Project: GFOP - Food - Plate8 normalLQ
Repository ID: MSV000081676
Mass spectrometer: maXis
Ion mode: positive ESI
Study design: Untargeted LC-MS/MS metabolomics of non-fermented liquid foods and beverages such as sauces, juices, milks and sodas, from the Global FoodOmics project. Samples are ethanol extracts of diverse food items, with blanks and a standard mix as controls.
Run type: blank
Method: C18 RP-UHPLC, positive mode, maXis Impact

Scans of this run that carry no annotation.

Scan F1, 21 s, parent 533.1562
191.0401 31
195.0871 16
200.0431 28
263.0602 26
272.0649 35
281.0695 19
321.0472 13
353.0906 33
362.0984 100
363.0972 15

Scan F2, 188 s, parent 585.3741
102.0914 19
103.0948 7
123.1189 9
202.1064 16
284.1836 12
385.2729 19
386.2778 7
402.2154 9
558.0145 13
585.3738 100

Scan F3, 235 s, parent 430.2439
99.0454 6
102.0928 5
115.0401 14
123.1157 17
159.0651 32
176.0907 3
216.1227 100
217.1265 11
242.1400 7
430.2432 10

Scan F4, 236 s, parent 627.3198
477.9935 5
479.0181 3
479.9966 5
541.0058 4
542.0132 10
623.0337 6
624.0353 100
624.9944 4
625.0373 19
627.3188 48

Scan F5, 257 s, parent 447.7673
89.0606 63
102.0680 30
133.0869 100
144.0787 18
155.0969 30
177.1139 89
218.0989 23
249.1163 13
251.0793 14
425.2168 13

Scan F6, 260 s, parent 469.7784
89.0611 78
133.0863 100
144.0781 23
166.0908 24

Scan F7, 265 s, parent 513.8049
89.0604 46
124.0825 34
133.0872 100
144.0771 47
166.0907 22
177.1124 70

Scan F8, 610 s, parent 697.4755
263.2372 27
337.2753 15
575.5074 17
577.5161 17
597.4875 37
599.5045 100
600.5055 43
601.5164 34
602.5187 21
603.5330 20

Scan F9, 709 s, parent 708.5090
439.2036 12
495.2656 50
496.2675 18
551.3275 93
552.3284 33
607.3882 100
608.3942 38
609.4009 11
663.4523 86
664.4559 46

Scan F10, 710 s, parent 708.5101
439.2045 12
495.2644 59
496.2698 22
551.3267 75
552.3339 31
607.3906 100
608.3987 47
663.4559 84
664.4529 45
665.4576 11

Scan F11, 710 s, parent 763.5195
101.0718 100
117.0928 8
157.1040 9
175.1332 7
409.2668 8
760.0168 14
760.2607 24
760.5203 30
760.7640 17
761.0200 11

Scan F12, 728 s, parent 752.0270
371.2385 61
380.2387 65
389.2510 90
409.2600 80
438.2832 100
467.3094 59
496.3246 71
728.4910 59
748.0980 65
750.4966 75

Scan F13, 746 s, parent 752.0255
117.0911 85
186.1259 58
409.2692 59
496.8355 60
583.3926 71
613.4111 66
621.4125 66
748.2993 70
750.2964 100
750.5175 62

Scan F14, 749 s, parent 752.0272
117.0910 56
409.2713 74
454.9712 66
496.3382 73
525.3547 67
583.3884 68
612.4096 64
641.4293 92
748.3091 84
748.5120 100

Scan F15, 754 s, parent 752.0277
313.1971 56
409.2657 100
467.3124 77
473.9784 60
496.3291 76
583.8962 54
728.5125 55
748.5071 71
749.2577 54
750.5086 69

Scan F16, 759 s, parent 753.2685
117.0921 6
409.2683 11
438.2818 6
467.3111 8
493.6567 5
679.4581 6
737.4874 7
750.0104 5
751.5164 7
753.2656 100

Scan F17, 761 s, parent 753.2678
380.2438 9
467.3125 9
496.3281 6
525.3528 14
551.3732 6
554.8795 5
699.4744 6
737.5101 5
751.7611 5
753.2659 100

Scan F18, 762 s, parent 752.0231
380.2434 71
438.2890 100
467.3070 61
467.8116 47
496.3294 43
525.8424 56
612.4036 63
748.2672 49
748.5123 50
750.2914 44

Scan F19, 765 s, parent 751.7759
273.1797 54
380.2450 61
409.2655 65
438.2925 54
447.2942 48
525.3522 49
554.8691 46
748.0986 100
748.5106 75
748.7631 64

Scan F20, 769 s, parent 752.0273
186.1244 58
380.2473 100
438.2920 82
496.3262 68
505.3310 62
525.3454 64
583.3965 62
737.5096 59
748.5031 70
750.3003 58

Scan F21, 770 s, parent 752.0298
117.0882 64
438.2878 68
467.3100 73
496.3311 79
748.2604 59
748.3043 70
748.5179 100
748.7534 63
749.0089 77
750.5097 76

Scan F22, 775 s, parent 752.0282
380.2436 61
389.2504 64
409.2635 100
467.3162 58
496.3333 69
612.4224 66
670.4575 69
737.5073 58
748.5013 77
750.5059 71
